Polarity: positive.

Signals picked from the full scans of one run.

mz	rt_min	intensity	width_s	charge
182.989	6.04	1.7e1	3	-
185.994	6.04	1.1e1	9	-
776.224	6.05	3.4e1	4	-
130.975	6.05	3.3e1	9	-
701.218	6.06	2.1e1	3	-
139.983	6.06	1.1e1	4	-
353.093	6.07	3.8e1	3	-
201.011	6.07	2.2e1	3	-
110.019	6.07	1.2e1	4	-
130.971	6.09	3.3e1	3	-
493.135	6.09	1.8e1	5	-
111.988	6.09	1.6e1	11	-
158.009	6.09	1.6e1	5	-
661.208	6.09	9.1e0	4	-
671.204	6.10	5.2e1	4	-
630.132	6.11	1.7e1	5	-
341.155	6.12	8.1e0	4	-
111.992	6.16	1.2e1	6	-
1051.864	6.16	1.1e1	3	-
128.957	6.18	4.9e1	27	-
130.971	6.18	3.4e1	23	-
479.162	6.19	1.0e1	6	-
112.021	6.20	2.4e1	19	-
100.514	6.20	1.0e1	4	-
659.206	6.21	3.2e1	3	-
493.164	6.21	9.1e0	3	-
112.958	6.21	8.1e0	3	-
643.188	6.22	2.0e1	4	-
139.991	6.24	1.6e1	3	-
110.022	6.24	1.6e1	17	-
509.152	6.27	3.2e1	4	-
112.017	6.27	2.2e1	6	-
982.941	6.27	1.2e1	6	-
330.074	6.27	1.0e1	4	-
527.159	6.28	1.4e1	6	-
241.894	6.28	1.2e1	7	-
115.973	6.29	8.3e0	3	-
431.141	6.30	4.8e1	5	-
161.138	6.30	4.2e1	4	-
613.168	6.32	2.9e1	6	-
714.300	6.32	2.0e1	6	-
158.006	6.32	1.0e1	3	-
669.194	6.33	5.2e1	7	-
111.986	6.33	1.8e1	7	-
670.187	6.33	1.6e1	5	-
1705.438	6.33	1.1e1	2	-
457.127	6.33	2.9e1	3	-
102.095	6.34	2.6e1	11	-
478.161	6.34	2.6e1	2	-
186.965	6.35	3.1e1	5	-
115.969	6.35	1.3e1	3	-
442.273	6.36	2.8e1	4	-
824.302	6.38	4.9e1	3	-
858.290	6.38	2.5e1	5	-
1539.473	6.38	2.1e1	3	-
780.222	6.38	1.6e1	3	-
810.292	6.38	5.1e1	4	-
832.152	6.38	2.6e1	4	-
743.220	6.38	2.4e1	6	-
778.255	6.39	4.3e1	6	-
255.218	6.39	4.1e1	5	-
281.236	6.39	3.8e1	4	-
111.528	6.39	8.1e0	4	-
556.166	6.40	3.0e1	4	-
760.227	6.40	2.1e1	4	-
805.229	6.40	9.1e0	5	-
759.225	6.40	8.9e0	6	-
555.147	6.42	2.0e1	6	-
548.309	6.42	1.8e1	4	-
111.985	6.42	1.8e1	4	-
420.112	6.46	2.5e1	4	-
166.089	6.47	2.4e1	5	-
509.167	6.49	1.0e1	4	-
100.509	6.49	1.0e1	8	-
143.963	6.50	1.0e1	3	-
139.991	6.51	1.7e1	6	-
893.837	6.51	1.0e1	7	-
186.968	6.52	3.2e1	6	-
112.963	6.53	1.0e1	4	-
112.022	6.57	2.4e1	3	-
711.348	6.59	1.3e1	5	-
111.523	6.59	9.1e0	5	-
315.240	6.60	4.1e1	5	-
730.383	6.60	9.1e0	4	-
142.965	6.61	1.0e1	2	-
158.008	6.62	1.1e1	4	-
111.021	6.65	5.2e1	7	-
301.259	6.66	1.6e1	3	-
155.005	6.66	2.9e1	3	-
1461.900	6.66	1.9e1	4	-
100.510	6.66	1.3e1	11	-
112.022	6.67	2.6e1	7	-
102.098	6.68	1.8e1	5	-
201.018	6.69	2.5e1	7	-
102.093	6.69	2.0e1	4	-
557.173	6.71	1.4e1	5	-
111.523	6.71	9.1e0	3	-
155.001	6.72	3.4e1	6	-
159.121	6.72	1.3e1	2	-
115.970	6.73	1.9e1	8	-
185.990	6.74	1.5e1	11	-
139.998	6.74	1.2e1	6	-
100.515	6.75	1.3e1	4	-
130.971	6.76	4.5e1	27	-
821.262	6.76	1.5e1	5	-
143.962	6.77	1.1e1	7	-
675.222	6.77	1.1e1	4	-
241.893	6.77	1.0e1	6	-
838.266	6.78	8.1e0	4	-
877.264	6.82	1.6e1	5	-
186.963	6.82	2.3e1	5	-
201.012	6.83	2.4e1	8	-
128.957	6.84	4.4e1	40	-
182.988	6.86	2.0e1	4	-
110.022	6.89	1.7e1	14	-
142.963	6.89	8.2e0	5	-
158.006	6.90	1.6e1	13	-
115.971	6.91	1.8e1	6	-
186.962	6.92	2.6e1	5	-
145.943	6.93	1.2e1	4	-
112.019	6.93	3.6e1	25	-
155.005	6.94	3.5e1	13	-
111.987	6.94	2.0e1	7	-
285.179	6.94	1.1e1	6	-
652.226	6.95	1.5e1	4	-
600.310	6.96	3.5e1	5	-
100.512	6.96	1.6e1	15	-
557.179	6.97	4.4e1	5	-
102.014	6.97	9.5e0	4	-
809.261	6.98	1.0e1	4	-
111.992	7.00	1.4e1	3	-
112.966	7.00	1.0e1	4	-
145.962	7.00	9.1e0	3	-
110.023	7.01	2.0e1	8	-
142.967	7.01	9.1e0	6	-
102.094	7.02	2.0e1	9	-
715.078	7.04	2.0e1	4	-
169.983	7.04	1.6e1	5	-
102.098	7.04	1.7e1	4	-
428.038	7.04	9.1e0	5	-
184.996	7.04	8.1e0	3	-
115.968	7.05	1.3e1	4	-
479.141	7.07	1.0e1	4	-
186.963	7.08	3.2e1	7	-
155.003	7.09	3.0e1	7	-
185.991	7.09	1.5e1	5	-
712.218	7.11	4.5e1	3	-
301.079	7.11	3.2e1	4	-
159.969	7.11	8.1e0	3	-
679.454	7.12	4.6e1	4	-
367.199	7.12	4.4e1	4	-
307.099	7.12	3.5e1	3	-
682.428	7.12	1.8e1	4	-
100.515	7.12	9.1e0	6	-
257.197	7.13	5.5e1	3	1
159.123	7.13	4.7e1	5	-
177.134	7.13	3.9e1	6	-
311.235	7.13	3.4e1	4	-
133.106	7.13	2.4e1	3	-
585.420	7.13	1.9e1	4	-
311.228	7.14	3.8e1	4	-
387.157	7.14	2.9e1	4	-
718.351	7.14	9.1e0	3	-
139.990	7.15	9.8e0	5	-
107.094	7.15	1.2e1	6	-
100.511	7.16	1.2e1	6	-
158.008	7.16	8.1e0	6	-
374.304	7.17	5.0e1	7	-
360.281	7.17	3.4e1	5	-
111.987	7.17	1.9e1	17	-
594.291	7.18	8.1e0	6	-
362.136	7.21	1.2e1	2	-
100.513	7.21	1.1e1	3	-
128.958	7.22	4.9e1	5	-
557.182	7.22	2.5e1	3	-
112.964	7.23	1.2e1	4	-
113.016	7.24	9.1e0	5	-
130.969	7.25	3.1e1	5	-
155.000	7.25	2.9e1	4	-
115.970	7.25	1.5e1	3	-
110.019	7.26	1.6e1	4	-
155.005	7.27	2.9e1	6	-
102.097	7.29	2.3e1	8	-
128.956	7.30	4.4e1	20	-
184.989	7.30	1.0e1	3	-
528.160	7.31	2.9e1	3	-
143.969	7.32	1.5e1	6	-
112.966	7.32	1.1e1	4	-
186.964	7.32	2.6e1	13	-
130.973	7.33	4.1e1	34	-
169.987	7.34	1.3e1	5	-
172.004	7.34	1.0e1	4	-
158.010	7.35	1.3e1	3	-
111.521	7.35	1.0e1	6	-
115.965	7.38	1.4e1	8	-
112.020	7.39	3.2e1	22	-
145.936	7.39	1.2e1	8	-
182.990	7.40	2.6e1	6	-
201.016	7.41	2.3e1	3	-
115.969	7.42	1.7e1	5	-
